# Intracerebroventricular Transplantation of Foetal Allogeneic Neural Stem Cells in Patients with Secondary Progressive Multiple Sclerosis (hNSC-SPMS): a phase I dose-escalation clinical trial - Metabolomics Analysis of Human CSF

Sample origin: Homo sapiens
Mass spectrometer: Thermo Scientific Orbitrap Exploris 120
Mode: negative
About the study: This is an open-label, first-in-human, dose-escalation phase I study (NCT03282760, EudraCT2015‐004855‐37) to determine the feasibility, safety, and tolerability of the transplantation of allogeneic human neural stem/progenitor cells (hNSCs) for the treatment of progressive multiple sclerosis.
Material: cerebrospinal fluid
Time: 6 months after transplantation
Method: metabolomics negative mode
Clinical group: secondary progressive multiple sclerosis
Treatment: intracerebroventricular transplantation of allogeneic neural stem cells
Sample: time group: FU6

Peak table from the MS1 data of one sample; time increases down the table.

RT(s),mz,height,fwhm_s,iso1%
132,417.3221,5.4e5,7,-
132,421.3090,5.0e5,3,30
132,495.0491,3.8e5,1,-
132,277.1809,2.9e5,1,-
132,94.9251,1.9e5,6,-
132,359.2623,1.8e5,2,-
132,249.8407,1.0e5,4,-
132,253.1808,3.4e5,2,-
132,521.1371,2.9e5,11,-
132,227.1653,2.6e5,1,-
132,403.3248,2.1e5,4,-
132,404.2920,1.7e5,6,-
132,225.0322,1.5e5,2,-
132,818.5920,1.4e5,3,-
132,367.0471,1.3e5,3,-
132,379.2440,1.2e5,3,-
132,353.2063,1.1e5,3,-
132,277.0332,9.8e4,2,-
132,103.9567,9.6e4,2,-
132,672.1720,7.5e4,2,-
132,161.0458,7.6e5,1,-
132,375.0786,5.6e5,1,-
132,315.0214,3.5e5,1,-
132,391.2890,2.7e5,9,-
132,179.0562,1.5e5,4,-
132,847.6262,1.3e5,3,-
132,365.0882,9.7e4,3,-
133,519.3906,9.0e5,5,-
133,313.2385,8.5e5,1,-
133,327.2178,8.4e5,2,21
133,306.1968,6.8e5,5,-
133,617.4822,2.2e5,4,-
133,281.2485,2.0e5,4,-
133,221.1548,1.7e5,2,-
133,348.2033,1.6e5,3,-
133,535.4127,1.4e5,4,-
133,309.2073,1.3e5,2,-
133,387.2935,1.3e5,3,-
133,185.1183,9.5e4,3,-
133,822.5777,7.3e4,2,-
133,612.3866,7.2e4,2,-
133,313.0964,1.2e6,1,-
133,300.0299,7.6e5,2,-
133,307.1944,7.1e5,7,-
133,311.0628,7.0e5,1,-
133,353.1997,3.3e5,5,-
133,329.2883,2.9e5,7,-
133,501.4162,2.9e5,4,30
133,284.2677,1.9e5,7,-
133,401.1407,1.8e5,6,-
133,339.2360,1.6e5,2,-
133,447.1708,1.4e5,3,-
133,594.3756,1.4e5,3,-
133,450.2965,1.2e5,3,-
133,503.1627,1.2e5,4,-
133,267.2330,1.0e5,2,-
133,818.1576,9.7e4,4,-
133,367.1678,7.4e4,2,-
133,544.0652,3.6e5,2,-
133,618.4768,2.7e5,1,-
133,279.1966,2.2e5,1,-
133,155.8742,2.1e5,7,-
133,160.9355,1.7e5,2,-
133,157.8722,1.2e5,3,-
133,115.0037,1.0e5,2,-
133,953.1226,8.9e4,2,-
133,457.2115,7.7e4,2,-
133,198.0595,7.1e4,2,-
134,255.2330,1.4e6,25,-
134,449.0433,1.2e6,2,-
134,391.0195,9.8e5,1,21
134,517.0462,9.6e5,1,29
134,283.1551,8.0e5,1,-
134,241.1809,5.6e5,1,-
134,463.0591,4.5e5,1,-
134,385.2599,2.8e5,1,-
134,282.9948,2.3e5,2,-
134,318.9799,2.3e5,1,-
134,153.8686,1.5e5,4,-
134,527.0749,1.4e5,1,-
134,115.0401,1.0e5,4,-
134,594.1232,9.7e4,3,-
134,158.9104,9.5e4,2,-
134,271.2278,7.5e4,1,-
134,311.2229,1.1e6,2,23
134,405.2858,1.0e6,1,17
134,403.2886,6.8e5,6,-
134,426.1875,3.1e5,7,-
134,390.0936,3.1e5,2,-
134,408.2688,2.5e5,4,-
134,331.0505,2.5e5,1,-
134,284.9743,1.8e5,2,-
134,391.2706,1.7e5,2,-
134,174.8872,1.3e5,4,-
134,378.2939,1.3e5,4,-
134,422.1515,1.3e5,3,-
134,137.8919,1.1e5,2,-
134,824.1146,7.9e4,3,-
134,225.0076,1.0e6,2,-
134,240.0229,6.7e5,1,-
134,669.1748,5.5e5,6,59
134,352.2066,5.1e5,7,-
134,161.9136,2.5e5,3,-
134,427.1821,2.5e5,6,-
134,269.2122,2.4e5,3,-
134,226.0073,2.3e5,2,-
134,381.2412,2.1e5,2,-
134,822.1168,1.5e5,4,-
134,433.0122,1.4e5,3,-
134,857.0929,1.1e5,1,75
134,119.0350,1.1e5,3,-
134,817.1578,1.0e5,4,-
134,226.9869,1.1e6,1,-
134,389.0766,9.3e5,1,-
134,563.3805,8.6e5,1,-
134,339.1789,8.3e5,1,-
134,83.0502,7.6e5,1,-
134,366.2685,7.0e5,5,-
134,435.0820,6.9e5,1,-
134,253.2172,3.0e5,9,-
134,381.0296,1.5e5,4,-
134,421.2993,1.5e5,2,-
134,611.4016,1.1e5,3,-
134,215.0328,7.2e4,3,-
135,417.3406,1.2e6,5,21
135,893.1561,9.6e5,6,80
135,225.1496,7.5e5,2,-
135,243.1966,6.0e5,1,-
135,449.2945,5.8e5,6,-
135,183.1390,5.3e5,1,-
135,803.1058,4.9e5,4,61
135,451.0226,3.8e5,2,-
135,896.1546,3.5e5,4,-
135,536.3809,2.9e5,4,-
135,577.0495,2.4e5,2,-
135,445.0847,2.4e5,6,-
135,224.8035,2.3e5,4,-
135,655.1591,2.2e5,5,-
135,275.0544,1.9e5,2,-
135,588.3418,1.6e5,2,-
135,418.3255,1.5e5,2,-
135,702.5975,1.4e5,1,-
135,87.0088,9.9e4,3,-
135,599.0601,1.3e6,1,-
135,136.8632,7.8e5,6,-
135,166.9937,1.9e5,5,-
135,147.9588,1.3e5,6,-
135,379.2161,8.8e5,2,-
135,302.9850,5.1e5,2,-
135,301.0410,7.5e5,1,-
135,930.1330,5.2e5,2,45
135,575.0702,4.8e5,3,-
135,361.0810,4.6e5,1,-
135,103.0401,4.4e5,2,-
135,469.2827,3.7e5,14,-
135,420.1525,3.2e5,2,-
135,116.9725,2.9e5,2,-
135,255.1966,2.8e5,3,-
136,487.0173,6.6e5,2,-
136,125.8991,4.2e5,4,-
136,619.2831,4.0e5,1,-
136,929.1328,3.8e5,8,-
136,602.0889,3.2e5,3,-
136,403.2703,3.1e5,3,-
136,509.2611,3.0e5,2,-
136,526.2035,2.7e5,2,-
136,509.3619,1.4e6,3,40
136,433.0666,1.2e6,1,-
136,421.1483,9.0e5,7,-
136,528.0704,8.8e5,2,48
136,448.0636,5.5e5,2,-
136,377.2903,5.1e5,7,-
136,125.9003,4.3e5,11,-
136,225.0619,4.2e5,3,-
136,275.0364,3.8e5,7,-
136,119.9470,3.7e5,2,-
136,446.2419,2.9e5,5,-
136,134.0472,2.2e5,2,-
136,512.3621,2.0e5,3,-
136,201.9061,2.0e5,8,-
136,325.1844,1.2e6,11,-
136,283.2643,1.1e6,1,-
136,138.8602,2.3e5,9,-
137,366.2174,2.9e5,2,-
137,156.9123,2.1e5,3,-
137,582.0503,1.4e5,2,-
137,743.1392,8.5e5,1,56
137,226.9869,5.9e5,1,-
137,581.1040,5.7e5,1,-
137,509.0097,5.1e5,1,-
137,689.2885,4.5e5,1,-
137,503.0690,4.4e5,1,-
137,479.1082,3.7e5,1,-
137,587.2208,2.6e5,1,-
137,285.0652,2.1e5,2,-
137,507.0122,7.8e5,1,-
137,531.0464,7.2e5,2,-
137,432.0820,6.4e5,1,-
137,216.8538,4.7e5,8,-
137,531.1006,3.5e5,1,-
137,473.0766,1.6e5,1,-
137,271.2279,8.4e5,2,15
137,419.0508,7.9e5,2,-
137,505.0516,4.9e5,1,-
137,166.9937,2.8e5,18,-
137,506.0513,2.8e5,1,-
137,540.0934,2.7e5,3,-
137,703.1622,2.5e5,1,-
137,685.1149,2.3e5,1,-
137,805.1046,2.2e5,3,-
137,127.8973,1.8e5,5,-
137,277.0333,1.5e5,4,-
137,84.9512,1.3e5,2,-
138,123.9021,1.0e6,37,-
138,301.0058,8.7e5,1,-
138,595.1018,6.4e5,1,52
138,225.0076,5.1e5,2,-
138,282.9950,4.2e5,2,-
138,227.0220,3.9e5,1,-
138,311.0628,2.6e5,1,-
138,462.1160,2.2e5,2,-
138,418.3438,2.0e5,3,-
138,74.9908,1.8e5,2,-
138,403.3248,1.3e5,3,-
138,284.2676,1.2e5,5,-
138,317.0723,1.2e6,1,-
138,463.0954,1.1e6,1,38
138,357.0138,8.4e5,1,-
138,356.0843,8.0e5,1,-
138,619.2831,7.3e5,1,-
138,526.0910,7.0e5,1,30
138,523.0619,6.2e5,2,37
138,167.0202,5.1e5,1,-
138,242.0385,5.1e5,1,-
138,376.0740,4.9e5,1,-
138,89.0420,2.9e5,1,-
138,945.1831,2.9e5,5,-
138,161.0456,2.5e5,8,-
138,255.1967,1.7e5,1,-
138,89.0430,1.4e5,1,-
138,171.1027,1.3e5,6,-
138,479.1181,1.1e5,5,-
138,817.1574,1.0e5,2,-
138,595.1197,7.6e5,3,40
138,525.2012,4.1e5,6,-
138,65.0145,3.9e5,9,-
138,512.0390,2.8e5,2,-
138,399.2753,2.0e5,1,-
138,513.0385,1.6e5,2,-
138,135.8948,1.1e5,6,-
138,485.0200,1.2e6,2,30
138,729.1416,9.1e5,3,60
138,463.0590,9.0e5,3,34
138,662.0561,7.1e5,1,58
138,629.1439,4.8e5,2,-
138,449.2944,3.4e5,7,-
138,745.1179,2.6e5,2,-
138,944.1851,2.5e5,3,-
138,391.0195,2.3e5,2,-
138,953.1235,1.9e5,2,68
138,434.0297,1.6e5,1,-
138,397.2545,1.6e5,5,-
138,248.5818,1.5e5,2,-
138,897.1542,1.4e5,5,-
138,598.1183,1.3e5,1,-
138,563.2487,1.3e5,6,-
138,655.0683,1.3e5,2,-
139,136.8632,7.7e5,10,-
139,732.1164,1.7e5,3,-
139,420.1527,1.6e5,4,-
139,520.3932,9.7e4,5,-
139,419.0507,1.2e6,1,25
139,283.0495,3.1e5,2,-
139,946.1829,1.9e5,4,-
139,932.1310,1.6e5,3,-
139,402.2780,1.3e5,2,-
139,593.1225,5.6e5,3,-
139,269.2122,4.9e5,3,15
139,705.0971,4.6e5,3,63
139,594.1229,3.6e5,3,-
139,377.0389,3.3e5,1,-
139,465.0559,1.7e5,2,-
139,709.0928,1.2e5,2,-
139,527.4503,1.1e5,2,-
139,372.2939,9.7e4,4,-
139,474.3878,9.6e4,4,-
139,613.0755,9.6e4,2,-
139,118.9695,8.7e4,1,-
139,943.1843,3.4e5,4,-
139,426.3222,2.2e5,2,-
139,383.1747,1.8e5,4,-
139,535.4131,1.2e5,6,-
139,226.8013,7.8e4,3,-
139,733.1167,7.4e4,2,-
140,501.0687,9.0e5,1,-
140,445.0848,8.1e5,2,-
140,526.0910,6.0e5,1,46
140,221.1547,3.2e5,1,-
140,158.8710,1.0e5,4,-
140,669.1206,4.9e5,3,52
140,197.1547,2.7e5,2,-
140,333.1380,2.1e5,1,-
140,253.0753,2.0e5,1,-
140,358.9932,1.8e5,2,-
140,525.0415,1.6e5,2,-
140,947.1815,1.6e5,4,-
140,465.2784,1.6e5,1,-
140,392.3175,1.5e5,4,-
140,653.0479,1.1e5,2,-
140,521.2195,1.1e5,4,-
140,527.0205,1.1e5,2,-
140,71.0138,7.3e4,2,-
140,515.4500,5.3e5,1,-
140,329.2883,2.3e5,3,-
140,561.0180,1.8e5,2,-
140,367.2225,1.4e5,4,-
140,355.2491,1.3e5,4,-
140,155.8742,1.2e5,4,-
140,846.6224,9.0e4,3,-
140,393.3129,6.8e4,2,-
141,485.0200,1.3e6,1,26
141,333.2284,1.1e6,1,-
141,248.0800,5.4e5,9,-
141,82.9541,3.0e5,14,-
141,677.5495,1.7e5,3,-
141,356.2807,1.4e5,2,-
141,366.1679,1.1e5,4,-
141,509.0645,1.0e6,2,35
141,413.0155,8.1e5,1,-
141,507.0308,8.0e5,1,-
141,659.0269,1.8e5,4,-
141,435.0094,1.6e5,2,-
141,404.2925,9.1e4,3,-
141,66.0098,8.8e4,2,-
141,241.2173,8.7e4,4,-
141,436.0410,6.6e5,1,-
141,377.0388,4.4e5,1,-
141,282.9951,3.1e5,1,-
141,455.0485,1.8e5,1,-
141,497.0929,1.3e5,4,-
141,353.1996,9.5e4,4,-
141,179.0562,8.9e4,3,-
141,134.0472,7.0e4,3,-
141,522.0831,6.8e4,2,-
141,366.2224,6.9e5,3,-
141,439.0689,4.3e5,2,32
141,956.1512,1.0e5,4,-
141,551.3625,1.0e5,2,-
141,655.0682,9.6e4,2,-
141,491.1908,8.7e4,2,-
141,618.4844,7.5e4,4,-
142,515.0670,4.7e5,1,30
142,389.0403,4.4e5,3,-
142,593.4276,2.3e5,2,-
142,803.1604,2.1e5,2,59
142,327.0942,2.0e5,1,-
142,542.0856,1.2e5,2,-
142,491.3595,1.1e5,2,-
142,789.1444,1.1e5,1,-
142,157.0870,9.5e4,3,-
142,391.0369,9.1e4,1,-
142,537.3837,7.6e4,2,-
142,886.6083,8.5e5,1,52
142,515.4502,7.5e5,1,37
142,806.1350,4.5e5,2,65
142,526.2035,1.5e5,6,-
142,823.1148,9.2e4,1,-
142,559.0388,5.4e5,1,44
142,586.0579,2.7e5,1,-
142,793.1678,1.0e5,3,-
142,612.3307,8.1e4,2,-
142,645.1303,7.1e5,3,60
142,307.1944,2.7e5,5,-
142,493.0334,2.1e5,1,-
142,673.1500,1.6e5,2,-
142,445.1126,1.2e5,2,-
142,779.5170,1.1e5,4,-
143,635.0370,1.2e6,1,43
143,599.0603,1.1e6,1,42
143,463.1130,3.6e5,2,-
143,672.1493,2.0e5,3,-
143,649.1255,1.8e5,2,-
143,443.2594,1.4e5,4,-
143,373.0624,1.1e5,1,-
143,485.2712,1.0e5,4,-
143,393.2959,9.7e4,4,-
143,571.1117,7.8e4,3,-
143,71.0139,7.1e4,1,-
143,519.1036,8.9e5,2,40
143,419.3016,3.7e5,2,-
143,669.1751,3.0e5,4,-
143,649.0890,2.9e5,1,-
143,94.9808,2.6e5,9,-
143,512.3620,1.9e5,5,-
143,651.0863,1.9e5,3,-
143,118.9695,1.5e5,4,-
144,450.0927,1.3e6,1,23
144,211.0464,1.1e6,1,-
144,74.9908,9.2e5,1,-
144,239.0775,9.0e5,2,-
